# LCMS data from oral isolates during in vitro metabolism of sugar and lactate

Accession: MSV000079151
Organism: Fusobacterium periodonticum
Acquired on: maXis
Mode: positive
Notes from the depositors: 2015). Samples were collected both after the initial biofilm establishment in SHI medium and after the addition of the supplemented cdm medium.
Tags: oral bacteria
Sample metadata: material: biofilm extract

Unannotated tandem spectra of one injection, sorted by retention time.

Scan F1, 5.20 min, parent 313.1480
196.0862 (100), 197.0878 (19), 169.0768 (11), 291.1336 (4), 302.1393 (4), 167.0254 (4), 160.1228 (3), 198.0992 (3), 298.1605 (3), 170.0456 (3), 296.2015 (3), 142.0628 (3), 227.1171 (3), 168.0738 (3), 273.1118 (3), 165.9904 (3), 138.0563 (3), 212.0119 (3), 287.0764 (3), 189.0417 (3), 272.0667 (3), 189.0226 (3)

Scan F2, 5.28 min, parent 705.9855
644.0073 (100), 645.0125 (11), 342.9801 (11), 499.3333 (10), 366.4291 (10), 602.0161 (9), 181.1255 (8), 387.9048 (8), 510.1758 (8), 348.9026 (8), 619.9611 (8), 291.8574 (7), 508.2538 (7), 573.9562 (7), 329.9701 (7), 582.0230 (7), 467.8919 (7), 447.9453 (7), 484.0298 (7), 531.9531 (7), 618.9705 (7), 281.1491 (7)

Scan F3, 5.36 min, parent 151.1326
135.1037 (100), 134.0958 (35), 136.1052 (25), 151.1295 (15), 120.0799 (13), 133.0898 (9), 105.0669 (7), 147.0611 (6), 117.0732 (6), 121.0816 (6), 134.0591 (6), 93.0690 (5), 135.1327 (5), 136.0249 (5), 107.0743 (5), 134.9408 (4), 128.9810 (4), 138.1687 (4), 104.0583 (4), 132.0058 (4), 128.9359 (4), 95.0358 (4)

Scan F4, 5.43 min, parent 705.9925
644.0095 (100), 646.0087 (21), 645.0104 (13), 476.9847 (10), 259.9543 (10), 510.8731 (10), 346.1866 (9), 359.2042 (9), 666.9839 (9), 704.4031 (9), 365.1428 (9), 462.8519 (9), 521.4440 (8), 631.2059 (8), 646.0673 (8), 663.9908 (8), 504.8811 (8), 602.0222 (8), 623.0060 (8), 633.1524 (8), 429.0845 (7), 538.9902 (7)

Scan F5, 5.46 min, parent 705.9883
644.0091 (100), 645.0104 (29), 646.0108 (15), 381.9584 (15), 184.0757 (14), 573.4371 (14), 602.0237 (13), 542.4935 (12), 622.4764 (12), 252.8354 (12), 139.9099 (11), 499.8764 (11), 579.3905 (11), 195.0374 (11), 319.1466 (11), 505.5120 (11), 510.9991 (11), 641.0037 (11), 361.0737 (10), 408.9573 (10), 615.5641 (10), 703.5372 (10)

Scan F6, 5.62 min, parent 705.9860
644.0071 (100), 645.0101 (27), 602.0148 (15), 532.1140 (14), 646.0306 (12), 704.3237 (11), 450.0076 (10), 403.0544 (10), 311.9556 (9), 478.0022 (9), 289.9363 (9), 610.2428 (9), 354.8946 (9), 515.9008 (9), 592.9052 (8), 653.3771 (8), 251.0600 (8), 512.0883 (8), 513.0029 (8), 589.0541 (8), 396.1680 (7), 564.5549 (7)

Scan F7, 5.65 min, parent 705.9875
644.0113 (100), 645.0111 (22), 705.9821 (16), 630.1111 (14), 602.0258 (12), 340.0966 (12), 357.9792 (12), 463.9656 (12), 452.9336 (10), 518.0183 (10), 184.0729 (10), 311.0741 (9), 274.9271 (9), 411.4319 (9), 462.5221 (9), 566.1400 (9), 538.9991 (9), 478.0021 (8), 541.8954 (8), 632.4162 (8), 591.4473 (8), 617.2684 (8)

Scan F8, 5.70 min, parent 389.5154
339.9939 (100), 330.9977 (91), 277.1530 (83), 167.0306 (77), 341.1582 (73), 133.0356 (71), 350.0225 (70), 312.2090 (69), 273.0955 (67), 295.0109 (65), 361.2551 (64), 387.2466 (64), 349.0112 (63), 315.2369 (62), 100.9733 (60), 135.0078 (60), 188.1483 (60), 310.0256 (60), 329.9702 (59), 230.0388 (58), 357.7044 (58), 358.0244 (58)

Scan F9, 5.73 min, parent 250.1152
182.0485 (100), 250.1117 (45), 134.0457 (20), 165.0216 (9), 194.0519 (6), 135.0486 (4), 183.0541 (4), 207.0321 (4), 239.1063 (3), 149.9934 (3), 189.0062 (3), 227.1022 (3), 219.0649 (3), 188.1208 (3), 165.9879 (3), 184.0468 (3), 195.9695 (3), 140.0276 (3), 195.0568 (3), 183.9973 (3), 152.0533 (2), 193.0081 (2)

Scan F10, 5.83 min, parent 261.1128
261.1116 (100), 244.1240 (18), 180.9480 (14), 259.1507 (13), 171.9742 (13), 155.0714 (12), 194.9707 (12), 131.0028 (12), 166.0880 (12), 159.0193 (12), 174.9887 (11), 179.9632 (11), 161.1344 (11), 192.9778 (10), 136.1015 (10), 202.1156 (10), 147.0853 (10), 237.0398 (10), 223.0210 (9), 198.9002 (9), 218.9737 (9), 187.0633 (9)

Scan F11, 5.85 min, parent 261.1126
261.1104 (100), 236.9479 (14), 241.1047 (10), 196.9878 (9), 179.9639 (8), 165.0714 (8), 219.9998 (7), 241.1449 (7), 259.2361 (7), 157.9070 (7), 221.9523 (7), 219.1033 (7), 101.9494 (6), 251.1590 (6), 240.0244 (6), 242.1039 (6), 106.0266 (6), 239.8980 (6), 238.0121 (6), 132.9278 (5), 163.8973 (5), 172.0888 (5)

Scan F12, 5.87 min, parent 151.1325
135.1042 (100), 134.0961 (30), 151.1296 (24), 136.1063 (18), 106.0643 (5), 120.0806 (5), 121.0853 (5), 148.1122 (5), 91.0521 (3), 137.1133 (3), 122.0651 (3), 132.0028 (3), 130.0070 (3), 117.9361 (3), 105.0677 (3), 117.0569 (2), 118.0680 (2), 133.0824 (2), 122.0968 (2), 125.9679 (2), 93.0709 (2), 147.0346 (2)

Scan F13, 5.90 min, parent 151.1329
135.1035 (100), 134.0963 (38), 151.1317 (24), 136.1075 (15), 120.0825 (13), 122.0959 (5), 118.0248 (4), 106.0664 (4), 128.0200 (4), 132.0824 (4), 107.0702 (4), 116.9742 (4), 105.0687 (4), 108.9856 (3), 121.0317 (3), 137.1133 (3), 148.1104 (3), 118.0572 (3), 130.9891 (3), 93.0671 (2), 94.0624 (2), 112.1539 (2)

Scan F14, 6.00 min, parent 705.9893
644.0104 (100), 645.0137 (13), 506.4297 (10), 599.1001 (10), 633.0023 (9), 421.1938 (9), 500.4372 (8), 622.0078 (8), 308.9893 (8), 451.9730 (8), 317.9779 (7), 705.9984 (7), 614.0542 (7), 365.1277 (7), 488.9861 (7), 703.3373 (7), 410.7704 (7), 618.2532 (7), 476.9761 (7), 582.0027 (7), 261.1100 (6), 510.9182 (6)

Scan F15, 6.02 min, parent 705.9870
644.0037 (100), 645.0186 (32), 602.0277 (18), 514.4736 (16), 557.0052 (15), 514.0042 (15), 374.1998 (13), 614.2563 (13), 313.1064 (13), 347.9852 (13), 532.9684 (13), 429.4928 (12), 346.0241 (12), 301.1372 (12), 540.0118 (12), 509.8885 (11), 668.9232 (11), 304.0973 (11), 573.0034 (11), 702.4503 (11), 109.1020 (10), 563.5294 (10)

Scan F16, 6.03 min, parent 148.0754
135.1041 (100), 134.0964 (26), 106.0023 (11), 120.0824 (10), 124.0137 (8), 122.0969 (5), 107.0846 (5), 146.0613 (5), 132.0047 (5), 132.0756 (5), 134.1309 (4), 93.0710 (4), 118.0615 (4), 100.9893 (4), 138.0985 (3)

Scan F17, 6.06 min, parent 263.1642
263.1611 (100), 105.0331 (20), 135.0056 (19), 198.9593 (19), 207.0287 (19), 215.9832 (19), 119.0910 (19), 196.9684 (18), 261.1319 (17), 217.0345 (17), 207.0888 (17), 199.1727 (16), 130.0638 (15), 255.1128 (15), 133.1115 (15), 189.0311 (14), 245.1576 (14), 101.9476 (14), 217.0110 (13), 243.0991 (13), 175.1099 (12), 257.2150 (12)

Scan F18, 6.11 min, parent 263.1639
263.1620 (100), 261.1311 (16), 149.0225 (9), 100.9873 (9), 174.9887 (9), 138.0307 (8), 149.0954 (8), 195.0069 (8), 227.0993 (8), 150.9676 (8), 162.9458 (8), 92.9481 (8), 205.1572 (8), 171.9586 (8), 207.0320 (8), 136.9852 (8), 194.9568 (8), 132.9829 (7), 261.1052 (7), 189.0228 (7), 250.9466 (7), 119.9656 (7)

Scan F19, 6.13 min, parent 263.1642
199.9711 (100), 192.0583 (99), 261.1329 (84), 138.9770 (81), 120.9792 (79), 146.0349 (77), 210.9673 (77), 261.2394 (77), 182.9084 (75), 123.0809 (74), 261.0754 (74), 149.0566 (66), 239.9443 (66), 215.1037 (63), 216.9582 (63), 238.1197 (62), 131.0871 (60), 158.0496 (60), 169.0251 (60), 181.0212 (60), 249.2848 (56), 178.9416 (55)

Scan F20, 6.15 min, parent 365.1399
365.1354 (100), 341.2393 (22), 161.1395 (17), 239.9874 (17), 261.0657 (17), 298.8863 (15), 101.9516 (15), 319.1857 (14), 323.2126 (14), 197.9695 (14), 228.9688 (14), 363.1415 (14), 305.8942 (12), 333.2646 (12), 63.9690 (12), 288.9241 (12), 331.2115 (12), 314.9686 (11), 361.2515 (11), 363.1993 (11), 255.0586 (10), 287.9878 (10)

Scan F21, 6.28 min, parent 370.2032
349.0041 (100), 338.9995 (93), 204.9711 (65), 338.0045 (57), 212.9724 (54), 270.6969 (53), 261.9863 (53), 228.0613 (49), 281.0993 (49), 153.0163 (47), 272.0246 (47), 333.1740 (45), 294.0719 (44), 329.0023 (44), 368.1361 (44), 243.9360 (43), 280.9926 (43), 99.9958 (42), 361.1268 (42), 161.1317 (42), 291.9257 (42), 304.0800 (41)

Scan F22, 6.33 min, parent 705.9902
644.0100 (100), 645.0084 (44), 580.4642 (21), 548.8394 (18), 705.9908 (16), 484.8844 (14), 530.4216 (14), 584.8934 (14), 471.5673 (14), 253.0760 (14), 476.1551 (13), 538.0067 (13), 675.8798 (13), 686.0013 (13), 277.0035 (12), 319.1715 (12), 394.2968 (12), 500.9628 (12), 329.2478 (11), 368.1801 (11), 485.2482 (11), 595.9770 (11)

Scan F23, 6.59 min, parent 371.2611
339.9978 (100), 344.8589 (91), 338.0069 (79), 193.9605 (72), 173.0054 (71), 318.2548 (69), 163.9992 (68), 201.9317 (68), 237.1839 (66), 317.0843 (65), 205.2028 (64), 328.9950 (64), 150.0764 (63), 336.0388 (62), 349.0032 (62), 313.7231 (61), 336.3490 (61), 247.9261 (60), 349.1631 (59), 133.0770 (58), 329.9968 (58), 211.9715 (57)

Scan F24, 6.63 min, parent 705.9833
644.0041 (100), 522.0079 (12), 628.4291 (10), 346.9428 (9), 241.0831 (9), 642.0624 (9), 650.9023 (9), 705.9729 (9), 288.0385 (9), 410.8471 (9), 284.9428 (8), 316.8185 (8), 589.2669 (8), 646.0167 (8), 605.9734 (8), 433.1052 (8), 629.7220 (8), 201.0899 (8), 487.7590 (8), 507.0793 (8), 563.5342 (7), 645.0202 (7)

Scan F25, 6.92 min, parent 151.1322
135.1037 (100), 134.0968 (46), 151.1320 (21), 136.1080 (18), 120.0808 (12), 105.0691 (8), 107.0867 (5), 107.0701 (5), 148.1087 (5), 93.0729 (4), 134.9385 (4), 132.0005 (3), 118.0659 (3), 131.0028 (3), 119.0931 (3), 108.0816 (3), 105.0350 (3), 116.9311 (3), 135.0009 (3), 88.0170 (3), 94.0662 (3), 122.0950 (3)

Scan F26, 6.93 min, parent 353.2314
353.2312 (100), 338.9930 (16), 124.1208 (16), 240.2217 (15), 351.1820 (14), 239.9565 (13), 266.0249 (13), 95.0862 (13), 197.1303 (13), 204.9320 (12), 295.1888 (12), 331.2223 (12), 193.1244 (12), 314.8732 (12), 159.1172 (12), 310.2605 (12), 165.1097 (12), 233.1948 (12), 224.9600 (11), 184.9435 (11), 307.2043 (11), 262.0280 (11)

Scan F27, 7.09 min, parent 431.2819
171.0593 (100), 93.0690 (99), 139.0098 (99), 174.9939 (96), 261.8959 (89), 107.9678 (84), 146.0636 (79), 371.2183 (79), 397.1827 (76), 98.9735 (74), 266.8988 (74), 384.9513 (74), 429.1505 (73), 238.9648 (71), 249.0177 (71), 267.8718 (71), 256.9213 (70), 189.0227 (69), 389.7651 (69), 342.9066 (66), 207.0314 (63), 411.1617 (63)

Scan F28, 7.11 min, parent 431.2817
431.2753 (100), 429.2495 (19), 230.0811 (15), 391.1573 (14), 410.4559 (13), 364.1396 (11), 378.6634 (10), 172.9334 (10), 372.0240 (10), 151.1143 (9), 384.0226 (9), 333.1666 (9), 391.0865 (9), 204.8950 (8), 328.2049 (8), 350.7230 (8), 345.2212 (8), 232.1142 (8), 395.1389 (8), 407.9719 (8), 109.0750 (7), 345.1880 (7)

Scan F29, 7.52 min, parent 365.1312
329.0275 (100), 201.0306 (91), 346.9799 (88), 320.9482 (86), 152.0479 (85), 347.1097 (84), 284.8757 (81), 130.9983 (80), 220.0884 (80), 243.0990 (80), 234.9304 (76), 327.1963 (76), 319.1004 (75), 238.1750 (72), 189.1268 (71), 124.0432 (69), 309.0944 (69), 307.1660 (66), 341.2320 (66), 192.9419 (65), 332.0270 (65), 123.0456 (64)

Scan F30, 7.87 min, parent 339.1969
339.1918 (100), 337.2331 (40), 250.8867 (15), 275.2012 (14), 151.9350 (13), 217.1575 (13), 273.1384 (13), 279.1972 (13), 227.0603 (12), 331.8021 (12), 293.1248 (12), 162.9203 (12), 295.8970 (12), 298.0680 (12), 147.1167 (12), 207.9459 (11), 220.0913 (11), 247.1150 (11), 275.1173 (11), 186.8673 (11), 297.1033 (11), 332.1140 (11)

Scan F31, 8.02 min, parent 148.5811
135.1044 (100), 134.0953 (48), 120.0795 (17), 136.1086 (6), 124.0149 (5), 103.0498 (4), 132.0036 (4), 147.0323 (4), 92.0486 (3), 118.0647 (3), 117.0754 (3), 122.0966 (3), 131.0598 (3), 104.0086 (3), 135.1536 (3), 125.0160 (3), 91.0545 (3), 129.0670 (2), 129.9413 (2), 106.0087 (2), 98.9597 (2), 123.9679 (2)

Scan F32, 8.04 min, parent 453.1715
453.1670 (100), 325.9196 (12), 402.9469 (11), 450.5063 (11), 346.9467 (11), 303.8858 (10), 207.0355 (10), 238.2180 (10), 414.8708 (10), 189.0201 (9), 433.0722 (9), 303.0364 (9), 339.1948 (9), 341.2431 (9), 181.0453 (9), 301.2030 (8), 168.1102 (8), 257.1863 (8), 334.0755 (8), 343.1022 (8), 283.8388 (8), 139.0779 (8)

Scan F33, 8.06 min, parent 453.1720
268.2630 (100), 154.0284 (82), 250.2516 (71), 306.0475 (67), 330.9437 (66), 409.0742 (61), 449.4002 (61), 107.9700 (60), 287.2420 (60), 381.6553 (56), 421.4799 (56), 430.1532 (56), 170.0614 (53), 172.1205 (52), 176.9688 (52), 420.7526 (51), 313.2369 (50), 432.4719 (50), 407.1324 (50), 323.2162 (48), 354.2915 (48), 421.9826 (48)

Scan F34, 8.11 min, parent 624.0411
622.0300 (100), 540.0056 (13), 393.9716 (5), 558.0148 (5), 477.9881 (5), 413.9743 (4), 455.9878 (4), 475.9949 (3), 541.0078 (3), 351.9593 (2), 269.9372 (2), 331.9528 (2)

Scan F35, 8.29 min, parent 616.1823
616.1757 (100), 557.1646 (62), 559.1966 (18), 558.1735 (17), 509.9833 (15), 334.2393 (15), 541.0672 (14), 614.1725 (13), 522.0037 (13), 447.8238 (13), 579.5825 (13), 478.9038 (13), 593.9239 (13), 187.1451 (13), 429.0849 (12), 499.1495 (12), 179.9091 (12), 201.1549 (12), 135.0010 (11), 556.1652 (11), 219.1683 (11), 417.8556 (11)

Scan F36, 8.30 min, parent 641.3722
466.3408 (100), 260.9791 (97), 407.0723 (94), 459.0581 (94), 347.1507 (92), 552.9408 (92), 564.7778 (91), 573.0038 (91), 599.0079 (91), 498.7516 (89), 622.0350 (89), 485.9028 (86), 553.8771 (86), 366.1325 (82), 429.1674 (80), 397.9291 (78), 284.1407 (75), 465.3396 (72), 627.3574 (72), 465.0343 (71), 475.9729 (71), 588.5477 (71)

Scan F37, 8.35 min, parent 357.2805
357.2784 (100), 221.1616 (46), 149.0931 (39), 216.9583 (38), 261.1817 (38), 133.1001 (36), 121.0589 (36), 185.1331 (35), 262.1862 (35), 338.9017 (35), 121.0957 (35), 147.1120 (35), 148.0767 (35), 315.2444 (34), 175.1442 (33), 237.1779 (33), 155.1012 (32), 255.1414 (32), 313.0856 (32), 163.1441 (32), 177.0642 (32), 177.9126 (31)

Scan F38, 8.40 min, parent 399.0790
399.0736 (100), 149.0610 (53), 105.0321 (47), 160.9882 (47), 179.0020 (35), 197.0101 (30), 106.0328 (19), 160.9324 (13), 267.0559 (13), 151.0655 (12), 367.0055 (12), 397.2623 (12), 348.9860 (12), 233.0370 (11), 358.2018 (11), 328.1942 (11), 150.0629 (11), 295.0522 (11), 331.9509 (11), 376.9924 (11), 381.2510 (11), 338.1143 (10)

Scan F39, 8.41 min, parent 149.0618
135.1045 (100), 149.0593 (37), 134.0961 (27), 105.0329 (25), 136.1064 (13), 120.0803 (12), 107.0723 (5), 124.0128 (4), 132.0009 (4), 105.0635 (2), 119.0747 (2)

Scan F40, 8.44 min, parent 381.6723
343.0025 (100), 243.1282 (97), 352.0175 (94), 369.1086 (94), 379.2251 (94), 118.9194 (93), 217.9442 (91), 295.1855 (91), 343.1352 (91), 240.9441 (87), 282.9676 (87), 295.0179 (87), 149.0615 (85), 276.9869 (85), 315.9159 (85), 295.7498 (84), 172.9569 (82), 195.0680 (82), 288.0351 (82), 340.1703 (82), 268.9478 (81), 276.1264 (81)

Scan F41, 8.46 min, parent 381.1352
381.1297 (100), 355.1009 (10), 241.9338 (7), 341.2172 (7), 332.9232 (6), 373.9573 (6), 365.3195 (6), 266.0217 (6), 204.1408 (6), 149.0274 (5), 343.1351 (5), 273.0726 (5), 250.1811 (5), 313.2040 (5), 360.2463 (5), 212.9462 (5), 367.8517 (5), 111.1130 (5), 147.1191 (5), 171.1114 (5), 309.0593 (5), 285.1175 (5)

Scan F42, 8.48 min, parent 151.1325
135.1044 (100), 134.0954 (27), 151.1301 (22), 120.0800 (13), 136.1083 (8), 132.0025 (3), 118.0640 (2), 148.0186 (2), 110.0082 (2), 138.0962 (2), 108.0775 (2), 122.0960 (2)

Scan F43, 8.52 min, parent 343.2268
343.2243 (100), 341.2064 (43), 105.0310 (15), 173.0198 (15), 279.1009 (14), 247.1183 (14), 324.1471 (14), 278.9147 (13), 172.0186 (12), 280.9792 (12), 255.0650 (12), 299.1927 (12), 332.2119 (12), 301.1753 (11), 160.0349 (11), 253.8808 (11), 267.1656 (11), 136.9154 (11), 341.1180 (10), 274.9207 (10), 237.0828 (10), 325.1296 (9)

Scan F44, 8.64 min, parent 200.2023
200.2005 (100), 158.9511 (17), 139.9783 (15), 169.0715 (14), 141.9442 (14), 182.0045 (13), 101.9507 (13), 171.1246 (13), 141.0895 (13), 156.0793 (12), 117.0755 (12), 160.9501 (12), 128.9812 (12), 177.0748 (11), 161.1269 (10), 149.0579 (10), 117.9297 (9), 120.9508 (9), 168.0818 (9), 176.9821 (9), 105.0678 (9), 128.9450 (9)

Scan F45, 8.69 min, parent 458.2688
415.2215 (100), 416.2255 (23), 176.9920 (17), 240.8701 (13), 417.2106 (13), 369.0629 (11), 396.1564 (11), 266.0511 (11), 97.0682 (11), 136.0575 (11), 228.9777 (11), 172.9544 (10), 439.3068 (10), 166.0907 (10), 416.1811 (10), 419.9655 (10), 259.0888 (9), 433.0060 (9), 409.9160 (9), 146.0012 (9), 162.9306 (8), 378.1216 (8)

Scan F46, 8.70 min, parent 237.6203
136.9297 (100), 118.9202 (36), 192.9558 (20), 154.9406 (19), 147.0419 (16), 193.0028 (14), 211.9745 (13), 213.9270 (13), 190.9650 (13), 199.0716 (13), 204.0954 (13), 208.0981 (13), 230.9757 (12), 218.9149 (12), 174.9465 (12), 195.0375 (12), 131.0051 (12), 230.9545 (12), 155.0367 (11), 194.9314 (11), 188.9708 (11), 212.9389 (11)

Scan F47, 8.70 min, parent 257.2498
118.9199 (100), 136.9315 (55), 154.9395 (31), 257.2459 (31), 168.0431 (29), 228.9842 (28), 181.0614 (26), 209.1329 (26), 155.9351 (25), 243.0959 (25), 133.1023 (24), 172.9489 (24), 215.9920 (24), 171.1141 (23), 162.9432 (22), 162.9687 (22), 164.9615 (20), 151.9155 (20), 219.0504 (20), 244.8211 (19), 215.0103 (19), 195.1348 (19)

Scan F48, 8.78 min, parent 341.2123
210.9645 (100), 303.2257 (92), 259.1336 (76), 194.9097 (75), 246.9651 (71), 105.0310 (69), 218.9061 (69), 230.1144 (69), 271.1490 (66), 288.0656 (66), 339.1895 (66), 147.0805 (64), 258.8786 (64), 325.2373 (64), 229.0018 (63), 235.1929 (63), 228.8964 (62), 160.9855 (61), 161.9591 (60), 316.9391 (60), 334.0864 (60), 215.1183 (59)

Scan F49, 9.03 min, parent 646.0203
644.0115 (100), 646.0145 (15), 342.4022 (9), 353.9208 (8), 341.2027 (8), 631.1714 (7), 604.8915 (7), 355.1912 (7), 618.6148 (7), 580.1240 (7), 327.1964 (7), 342.2120 (6), 344.8813 (6), 562.1370 (6), 612.1819 (6), 491.8422 (6), 643.6118 (6), 580.7953 (6), 329.2003 (5), 374.9357 (5), 283.1720 (5), 597.1292 (5)

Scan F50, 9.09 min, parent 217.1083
217.1045 (100), 172.0134 (12), 194.9402 (11), 207.1145 (11), 111.0271 (10), 183.0861 (10), 215.1766 (10), 105.0310 (8), 148.9789 (8), 158.9290 (8), 132.9760 (8), 155.9723 (8), 129.0693 (8), 153.9360 (6)

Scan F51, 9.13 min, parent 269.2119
269.2085 (100), 180.9579 (7), 136.9288 (6), 212.1423 (5), 246.0338 (5), 184.0676 (5), 232.0869 (5), 145.1008 (5), 220.1029 (5), 205.9766 (5), 176.9449 (5), 228.9716 (5), 166.0657 (5), 214.9169 (4), 171.0828 (4), 190.0831 (4), 153.0680 (4), 174.9861 (4), 267.1102 (4), 231.0179 (4), 124.9937 (4), 149.1319 (4)

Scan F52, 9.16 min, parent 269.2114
269.2078 (100), 136.9299 (21), 162.9469 (15), 184.0755 (12), 264.0778 (9), 240.1077 (9), 158.0390 (8), 121.0956 (8), 196.1202 (8), 107.0476 (8), 112.9868 (8), 123.9701 (8), 162.9687 (7), 167.0385 (7), 196.9851 (7), 243.0048 (7), 214.9782 (7), 214.9986 (7), 264.8967 (7), 118.9183 (7), 124.9849 (7), 222.9943 (7)

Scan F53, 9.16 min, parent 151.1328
135.1046 (100), 134.0955 (40), 120.0805 (15), 151.1306 (15), 136.1061 (10), 149.1198 (2), 132.0828 (2), 122.0963 (2)

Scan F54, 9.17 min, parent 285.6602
184.0728 (100), 277.1634 (64), 104.1115 (57), 267.0876 (44), 125.0004 (42), 273.9944 (38), 154.9365 (38), 249.1309 (38), 178.0559 (37), 192.9574 (35), 187.1205 (34), 105.1126 (34), 209.0941 (34), 228.9884 (34), 268.1457 (34), 198.9761 (33), 180.9302 (32), 180.9552 (31), 240.1030 (29), 276.7759 (29), 136.9311 (28), 185.0952 (28)

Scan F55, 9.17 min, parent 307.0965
305.1514 (100), 268.1463 (74), 163.0703 (56), 276.7520 (46), 258.7205 (44), 307.0957 (40), 285.7801 (39), 162.9433 (37), 297.1648 (37), 154.9428 (35), 246.9463 (35), 286.1637 (34), 138.1711 (34), 192.9586 (33), 199.1335 (33), 256.0354 (33), 203.8765 (32), 278.1641 (32), 131.0826 (32), 187.0361 (32), 267.7222 (32), 295.1411 (32)

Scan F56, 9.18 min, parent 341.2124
341.2091 (100), 163.0882 (9), 268.1480 (9), 135.1236 (9), 301.1811 (9), 274.9242 (8), 331.2220 (8), 197.0997 (8), 96.9330 (8), 184.0738 (8), 322.1331 (8), 339.3085 (7), 316.9035 (7), 189.0256 (7), 303.2648 (7), 215.9832 (7), 281.1461 (7), 145.0122 (7), 191.1796 (7), 222.0207 (6), 304.3057 (6), 270.9099 (6)

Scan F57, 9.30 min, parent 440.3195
397.2700 (100), 422.3022 (38), 398.2753 (22), 299.2918 (19), 423.3103 (12), 365.1339 (12), 173.0199 (9), 379.2538 (8), 300.2957 (6), 124.0172 (5), 401.3545 (5), 167.1851 (5), 272.1691 (4), 311.8683 (4), 156.0072 (4), 423.9349 (4), 303.1230 (4), 237.0400 (4), 153.0681 (4), 308.8671 (4), 313.0820 (4), 418.8365 (4)

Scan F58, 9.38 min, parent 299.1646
281.1904 (100), 258.2759 (80), 131.0849 (67), 109.1043 (62), 259.2810 (61), 216.9612 (59), 252.7184 (58), 136.9340 (57), 141.1557 (57), 237.1196 (57), 177.1648 (55), 169.1983 (54), 271.9754 (52), 162.9447 (51), 247.7852 (50), 257.2437 (50), 261.1246 (50), 266.1095 (48), 283.1987 (48), 154.9451 (47), 192.9535 (47), 229.0831 (47)

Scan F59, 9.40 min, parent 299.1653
258.2800 (100), 257.2444 (95), 184.1298 (43), 201.0871 (42), 209.0495 (39), 167.0847 (38), 184.0758 (38), 211.1061 (38), 214.8002 (34), 131.0803 (32), 218.0706 (32), 256.9023 (32), 136.9270 (32), 159.1198 (32), 163.1135 (31), 294.9599 (31), 209.1876 (30), 229.1946 (30), 191.1741 (30), 192.9558 (30), 203.8737 (30), 213.1264 (30)

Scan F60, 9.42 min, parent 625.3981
622.0286 (100), 625.3900 (76), 623.0310 (36), 540.0032 (11), 475.9913 (6), 393.9698 (5), 247.9292 (5), 331.9537 (4), 477.9895 (4), 455.9859 (4), 413.9788 (4), 290.9289 (4), 476.9908 (3), 333.9463 (3), 395.9609 (3), 558.0095 (3), 289.9389 (3), 274.9303 (3), 229.9183 (3), 190.9760 (2), 291.9340 (2), 269.9334 (2)

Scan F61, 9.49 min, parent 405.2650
405.2617 (100), 111.9665 (17), 129.0173 (15), 365.0825 (15), 264.2655 (14), 260.8601 (14), 384.8931 (13), 232.0022 (13), 284.2816 (13), 286.9150 (13), 337.2477 (13), 139.0146 (12), 147.1168 (12), 154.0447 (12), 262.2570 (12), 307.7349 (12), 310.9096 (12), 379.0045 (12), 323.2342 (12), 339.2131 (12), 384.2491 (12), 293.1361 (11)

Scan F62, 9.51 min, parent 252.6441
136.9317 (100), 118.9201 (57), 154.9389 (20), 190.9618 (10), 119.0150 (10), 172.9178 (9), 208.9546 (8), 211.9282 (8), 220.0442 (8), 242.9471 (8), 172.9533 (8), 244.9613 (8), 248.9112 (8), 133.0656 (8), 138.9489 (8), 232.0840 (7), 139.9312 (7), 206.0391 (7), 140.9241 (7), 179.9598 (7), 192.9365 (7), 207.0373 (7)

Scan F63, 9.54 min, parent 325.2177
323.1892 (100), 234.8756 (92), 192.8880 (78), 203.1185 (78), 136.9270 (77), 165.9599 (77), 287.2016 (77), 133.1000 (75), 248.9174 (75), 285.2827 (75), 281.3297 (74), 252.9431 (73), 313.0362 (73), 161.9642 (71), 302.1155 (71), 317.3042 (71), 152.0160 (70), 241.9523 (70), 210.9645 (64), 231.0664 (64), 310.3133 (63), 314.9016 (63)
